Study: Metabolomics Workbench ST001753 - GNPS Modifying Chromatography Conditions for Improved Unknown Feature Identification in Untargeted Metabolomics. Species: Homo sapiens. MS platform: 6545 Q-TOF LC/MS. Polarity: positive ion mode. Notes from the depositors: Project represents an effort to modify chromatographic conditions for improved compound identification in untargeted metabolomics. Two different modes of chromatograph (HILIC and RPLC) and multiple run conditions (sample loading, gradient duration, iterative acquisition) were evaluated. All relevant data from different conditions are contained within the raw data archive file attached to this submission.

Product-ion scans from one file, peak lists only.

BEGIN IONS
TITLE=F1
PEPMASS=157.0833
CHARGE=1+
96.938 999
83.929 723
142.077 474
52.948 437
128.062 375
106.952 219
70.064 218
72.937 214
51.941 200
56.943 194
125.058 193
72.985 172
56.965 158
92.966 138
94.944 117
71.953 109
82.999 67
69.070 42
END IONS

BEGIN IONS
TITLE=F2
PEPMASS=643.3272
643.325 999
634.321 78
634.816 56
613.808 44
175.116 37
554.292 27
571.697 26
492.253 25
551.084 24
356.980 20
614.768 18
259.093 16
553.852 16
565.762 15
565.270 15
616.771 15
498.280 14
628.815 14
617.984 12
550.258 11
438.859 11
293.122 10
597.119 10
566.265 10
613.309 9
480.930 8
613.055 8
613.280 7
END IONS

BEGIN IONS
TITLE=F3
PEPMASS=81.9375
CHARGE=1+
65.040 999
41.039 953
40.987 933
49.988 909
54.035 634
55.042 520
79.939 183
49.945 98
79.052 89
50.011 64
54.062 51
END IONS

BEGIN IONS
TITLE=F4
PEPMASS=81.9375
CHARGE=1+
40.987 999
81.938 395
53.039 356
79.056 281
54.042 265
41.038 262
78.941 185
END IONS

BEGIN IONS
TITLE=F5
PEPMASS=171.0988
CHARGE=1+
97.938 999
52.948 941
79.950 561
94.977 510
104.958 424
84.996 360
96.935 343
93.069 340
111.909 292
128.948 280
70.957 241
93.969 205
55.053 126
137.961 109
100.954 78
53.949 73
END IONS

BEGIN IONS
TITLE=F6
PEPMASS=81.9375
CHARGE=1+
53.039 999
80.058 425
67.043 132
END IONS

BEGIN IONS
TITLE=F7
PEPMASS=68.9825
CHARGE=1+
54.034 999
41.039 852
41.020 232
42.132 133
42.204 133
41.221 104
END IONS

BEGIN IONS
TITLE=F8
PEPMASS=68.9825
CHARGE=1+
41.039 999
51.024 964
65.964 769
41.087 153
42.034 113
END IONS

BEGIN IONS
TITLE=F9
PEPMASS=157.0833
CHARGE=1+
96.938 999
52.948 432
96.958 334
108.949 279
83.928 224
59.051 217
94.946 188
87.944 149
68.944 139
92.966 112
73.937 112
85.027 107
97.000 81
112.900 76
41.038 74
51.940 70
69.068 45
END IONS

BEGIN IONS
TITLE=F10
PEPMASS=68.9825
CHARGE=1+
41.039 999
65.966 799
62.045 112
42.150 94
END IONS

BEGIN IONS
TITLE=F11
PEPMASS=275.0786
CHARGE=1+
166.870 999
188.099 632
85.101 554
156.889 414
116.053 397
175.043 366
84.961 346
125.880 332
60.046 276
99.986 249
229.099 246
175.081 243
112.900 219
91.050 213
165.869 157
182.865 152
159.023 111
194.193 79
238.885 57
END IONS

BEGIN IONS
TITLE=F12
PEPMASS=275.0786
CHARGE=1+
60.045 999
140.911 961
228.909 882
138.957 827
156.890 790
275.077 730
143.860 636
200.914 608
175.107 579
207.110 548
186.931 462
170.865 442
243.079 429
231.063 393
157.893 332
153.023 320
238.837 279
174.895 275
160.113 210
110.072 142
233.104 108
80.092 95
166.865 89
231.859 59
238.858 58
END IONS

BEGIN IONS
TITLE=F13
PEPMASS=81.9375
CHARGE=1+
65.037 999
56.049 496
54.044 289
END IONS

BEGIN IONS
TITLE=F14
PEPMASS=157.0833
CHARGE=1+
52.948 999
96.937 372
51.941 261
56.943 219
76.032 212
83.930 160
83.948 145
130.063 140
100.931 129
81.045 121
94.963 118
97.937 118
84.957 97
75.025 89
55.019 82
142.077 72
85.031 67
129.067 61
123.052 61
53.948 60
100.969 60
72.988 59
84.936 52
98.952 49
43.019 48
END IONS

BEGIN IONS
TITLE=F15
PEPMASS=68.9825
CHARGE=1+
41.039 999
40.018 485
43.016 434
41.027 292
40.987 116
42.033 113
56.153 82
41.235 46
END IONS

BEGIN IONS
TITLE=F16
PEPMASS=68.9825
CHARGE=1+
41.040 999
52.940 261
53.939 179
40.018 125
41.271 110
END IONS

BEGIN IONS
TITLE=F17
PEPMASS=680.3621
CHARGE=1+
680.359 999
502.269 343
591.317 266
662.345 265
419.223 260
573.300 253
409.210 221
161.091 165
344.190 164
557.737 146
555.281 99
492.293 94
671.282 80
520.267 79
566.254 78
347.171 78
663.261 75
221.132 73
272.159 72
564.316 70
545.312 67
659.265 66
456.241 64
474.258 62
484.243 62
672.251 61
445.238 58
426.229 57
END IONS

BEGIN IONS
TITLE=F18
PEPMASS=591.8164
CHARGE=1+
591.814 999
194.125 115
408.201 100
60.055 56
110.070 52
569.781 48
496.165 45
534.794 45
222.120 44
584.568 43
247.072 43
583.830 37
534.314 36
503.278 33
416.128 30
503.876 30
138.066 29
99.045 27
355.064 25
342.174 25
546.301 23
266.062 22
503.565 20
541.962 19
442.734 18
537.249 17
548.314 17
457.741 17
END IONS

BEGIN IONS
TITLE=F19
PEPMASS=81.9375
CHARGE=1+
54.034 999
55.934 692
41.039 685
41.065 204
54.074 54
80.054 44
END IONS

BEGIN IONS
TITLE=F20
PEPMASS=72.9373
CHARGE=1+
72.937 999
55.935 966
45.034 116
44.992 67
43.018 60
41.038 41
END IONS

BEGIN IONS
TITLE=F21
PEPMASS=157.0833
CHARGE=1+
96.938 999
52.948 589
83.930 496
57.047 248
85.025 176
113.105 174
57.033 147
84.937 140
78.986 136
108.951 128
128.081 114
128.057 103
69.950 90
126.941 87
65.943 59
126.958 55
100.930 54
92.964 52
56.941 46
END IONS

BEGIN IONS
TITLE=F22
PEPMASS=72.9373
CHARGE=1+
72.937 999
55.934 624
45.034 106
57.058 60
55.054 50
44.996 33
42.034 30
56.049 26
END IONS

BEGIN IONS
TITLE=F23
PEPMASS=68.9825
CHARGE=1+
41.039 999
65.966 900
40.987 602
42.033 370
52.940 268
65.996 99
42.408 88
41.196 40
END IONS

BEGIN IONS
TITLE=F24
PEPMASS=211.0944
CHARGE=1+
165.090 999
151.075 879
150.067 101
105.071 100
62.928 77
137.962 76
111.089 75
174.961 74
151.865 73
193.084 71
135.081 66
57.032 58
121.064 56
122.984 51
77.036 45
125.057 42
END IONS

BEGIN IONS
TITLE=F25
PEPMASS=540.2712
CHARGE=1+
540.269 999
70.065 286
420.189 72
533.759 63
533.264 44
452.547 42
484.887 42
533.512 34
369.867 34
536.738 33
532.501 32
452.112 32
521.462 31
452.218 31
180.066 30
182.025 30
170.059 30
352.890 28
521.490 28
44.051 27
364.078 25
512.565 23
482.263 23
428.723 23
263.137 22
121.053 21
231.104 20
522.208 20
END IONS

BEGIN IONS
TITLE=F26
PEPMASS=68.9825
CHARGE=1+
42.034 999
41.038 454
42.315 91
57.487 63
END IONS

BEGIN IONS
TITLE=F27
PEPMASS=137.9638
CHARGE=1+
81.937 999
55.935 284
108.087 77
93.053 68
68.056 45
41.039 43
END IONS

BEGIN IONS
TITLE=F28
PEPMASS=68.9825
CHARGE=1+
40.496 999
42.034 930
52.939 355
41.581 155
40.517 89
52.953 57
END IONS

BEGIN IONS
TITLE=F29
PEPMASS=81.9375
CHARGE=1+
67.043 999
66.940 452
67.077 54
END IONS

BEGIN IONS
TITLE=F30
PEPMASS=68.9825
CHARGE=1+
42.034 999
68.982 609
52.940 430
41.038 325
END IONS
